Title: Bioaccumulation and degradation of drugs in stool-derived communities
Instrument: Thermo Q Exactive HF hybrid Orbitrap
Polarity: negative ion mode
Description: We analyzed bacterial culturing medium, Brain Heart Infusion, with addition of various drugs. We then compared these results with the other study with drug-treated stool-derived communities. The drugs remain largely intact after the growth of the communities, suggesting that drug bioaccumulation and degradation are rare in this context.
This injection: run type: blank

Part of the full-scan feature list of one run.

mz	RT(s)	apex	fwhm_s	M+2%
239.852	134	8.8e4	4	-
63.956	134	8.6e4	3	-
64.454	134	8.3e4	3	-
280.988	134	8.2e4	3	-
222.850	134	7.7e4	6	-
211.874	134	6.5e4	3	-
119.907	134	5.6e4	3	-
220.845	134	5.6e4	2	-
210.842	134	5.4e4	3	-
265.851	134	2.0e5	4	-
232.854	134	9.5e4	4	-
80.974	134	6.3e4	4	-
241.849	134	6.0e4	3	-
156.925	134	5.8e4	5	-
172.941	134	4.5e4	3	-
154.880	134	4.3e4	2	-
319.827	135	1.4e5	2	-
124.040	135	1.4e5	47	-
170.944	135	1.0e5	8	-
177.903	135	5.6e4	5	-
313.838	135	5.0e4	2	-
123.008	135	3.9e4	22	-
143.864	135	2.3e5	3	-
185.865	135	2.1e5	3	-
214.880	135	1.7e5	3	-
230.882	135	1.4e5	2	-
285.000	135	8.5e4	8	-
375.845	135	8.3e4	3	-
265.877	135	7.3e4	2	-
232.878	135	5.7e4	9	-
194.082	135	5.2e4	3	-
316.874	136	6.5e4	2	-
194.905	136	4.9e4	8	-
355.020	136	4.1e4	9	-
223.000	136	2.6e4	3	-
197.963	136	1.5e5	6	-
130.992	136	4.9e4	7	-
321.018	136	3.5e4	6	-
135.970	136	1.2e5	17	-
112.003	136	3.5e4	13	-
301.012	136	3.4e4	10	-
285.017	136	2.3e4	3	-
229.937	137	1.0e5	4	-
412.003	137	7.7e4	2	-
259.001	137	6.0e4	9	-
175.981	137	5.8e4	4	-
99.925	137	4.1e4	7	-
188.998	137	4.0e4	11	-
188.941	137	3.2e4	6	-
297.020	137	3.2e4	6	-
319.003	137	3.0e4	2	-
200.998	137	3.0e4	7	-
387.026	137	2.9e4	5	-
343.021	137	2.8e4	2	-
124.003	137	2.4e4	2	-
154.014	137	2.4e4	3	-
344.016	137	2.3e5	3	34
232.932	137	1.9e5	4	-
207.107	137	1.6e5	2	-
333.987	137	1.6e5	2	-
422.032	137	1.4e5	2	-
266.073	137	1.4e5	2	-
335.984	137	1.1e5	2	-
517.160	137	1.1e5	2	-
344.089	137	9.6e4	2	-
439.218	137	9.6e4	2	-
273.891	137	9.3e4	6	-
273.017	137	5.9e4	12	-
353.038	137	5.8e4	2	-
194.988	137	5.7e4	7	-
208.973	137	5.5e4	4	-
317.006	137	5.2e4	3	-
186.933	137	5.1e4	2	-
268.070	137	5.0e4	2	-
255.026	137	4.9e4	5	-
139.998	137	4.8e4	9	-
334.060	137	4.7e4	2	-
204.993	137	4.4e4	6	-
275.095	137	4.2e4	2	-
209.934	137	3.7e4	8	-
283.004	137	3.6e4	5	-
157.025	137	3.5e4	6	-
284.044	137	3.2e4	2	-
339.009	137	3.2e4	6	-
313.032	137	3.1e4	7	-
238.978	137	3.0e4	3	-
371.035	137	3.0e4	2	-
253.031	137	2.7e4	4	-
347.034	137	2.6e4	3	-
449.025	137	2.6e4	1	-
263.035	137	2.5e4	3	-
119.016	137	2.4e4	3	-
292.076	138	1.6e5	2	-
130.957	138	9.1e4	14	-
282.047	138	8.7e4	2	-
304.102	138	6.0e4	2	-
191.013	138	4.9e4	8	-
127.025	138	2.7e4	4	-
254.990	138	2.3e4	3	-
207.008	138	4.2e4	7	-
360.063	138	3.8e4	1	-
335.034	138	3.0e4	4	-
126.019	138	2.2e4	3	-
94.980	138	1.0e5	6	-
223.908	138	3.6e4	7	-
110.898	138	2.7e4	3	-
317.022	138	2.6e4	3	-
119.024	138	2.6e4	4	-
143.071	138	2.1e4	3	-
174.956	139	1.4e5	12	-
61.979	139	4.0e4	6	-
162.830	139	3.6e4	2	-
102.956	139	2.0e5	8	-
162.802	139	1.3e5	4	-
104.953	139	6.9e4	3	-
248.960	139	5.9e4	6	-
118.930	139	4.4e4	3	-
110.024	139	4.0e4	6	-
61.997	139	3.7e4	3	-
162.982	139	3.0e4	6	-
156.030	139	2.6e4	6	-
276.018	139	6.1e4	9	-
332.849	139	3.5e4	3	-
307.003	139	3.1e4	8	-
162.877	140	1.4e5	5	-
388.766	140	4.3e4	5	-
269.006	140	3.7e4	3	-
265.989	140	2.5e4	5	-
162.799	140	1.4e5	4	-
248.887	140	1.4e5	6	-
162.847	140	5.3e4	3	-
453.861	140	3.4e4	7	-
275.906	140	2.7e4	3	-
331.807	140	2.4e4	6	-
141.867	141	2.6e5	5	-
170.833	141	1.5e5	8	-
168.836	141	1.2e5	6	-
239.066	141	9.5e4	2	-
172.830	141	8.9e4	6	-
249.095	141	8.5e4	2	-
91.020	141	7.3e4	5	-
162.831	141	5.4e4	2	-
171.871	141	3.9e4	6	-
326.862	141	3.8e4	5	-
181.899	141	2.9e4	7	-
115.003	141	2.6e4	4	-
224.999	141	2.3e4	5	-
240.855	141	2.1e5	4	-
143.864	141	1.7e5	5	-
185.865	141	1.6e5	5	-
162.875	141	1.2e5	2	-
366.784	141	5.9e4	5	-
130.874	141	5.2e4	10	-
393.849	141	3.8e4	5	-
387.870	141	3.7e4	6	-
414.768	141	3.3e4	6	-
310.858	141	3.1e4	4	-
235.908	141	3.1e4	7	-
308.999	141	2.9e4	6	-
132.952	141	2.8e4	3	-
145.861	141	2.8e4	4	-
183.848	141	2.5e4	5	-
123.019	141	2.5e4	8	-
135.912	141	2.5e4	6	-
92.919	142	1.2e5	8	-
220.988	142	1.0e5	5	-
174.864	142	9.8e4	7	-
216.877	142	7.4e4	7	-
168.875	142	6.4e4	8	-
186.865	142	5.6e4	5	-
368.781	142	4.3e4	5	-
264.851	142	4.3e4	8	-
322.775	142	3.2e4	6	-
281.854	142	3.2e4	11	-
119.053	142	2.8e4	10	-
267.875	142	2.6e4	4	-
122.893	142	2.6e4	5	-
138.906	142	1.9e5	8	-
197.889	142	1.7e5	8	-
398.794	142	1.0e5	7	-
265.877	142	9.2e4	6	-
320.778	142	5.6e4	5	-
144.977	142	4.4e4	5	-
124.885	142	3.8e4	7	-
159.066	142	3.7e4	9	-
328.812	142	2.9e4	6	-
183.913	142	2.4e4	3	-
92.025	142	2.0e4	3	-
385.874	142	2.5e5	10	-
214.880	142	2.1e5	6	-
330.807	142	1.8e5	6	-
140.985	142	1.2e5	2	-
153.899	142	5.4e4	6	-
331.933	142	5.1e4	5	-
94.916	142	4.4e4	10	-
375.816	142	4.0e4	7	-
178.884	142	3.2e4	8	-
242.852	142	3.1e4	5	-
69.005	142	3.0e4	16	-
221.082	142	2.6e4	6	-
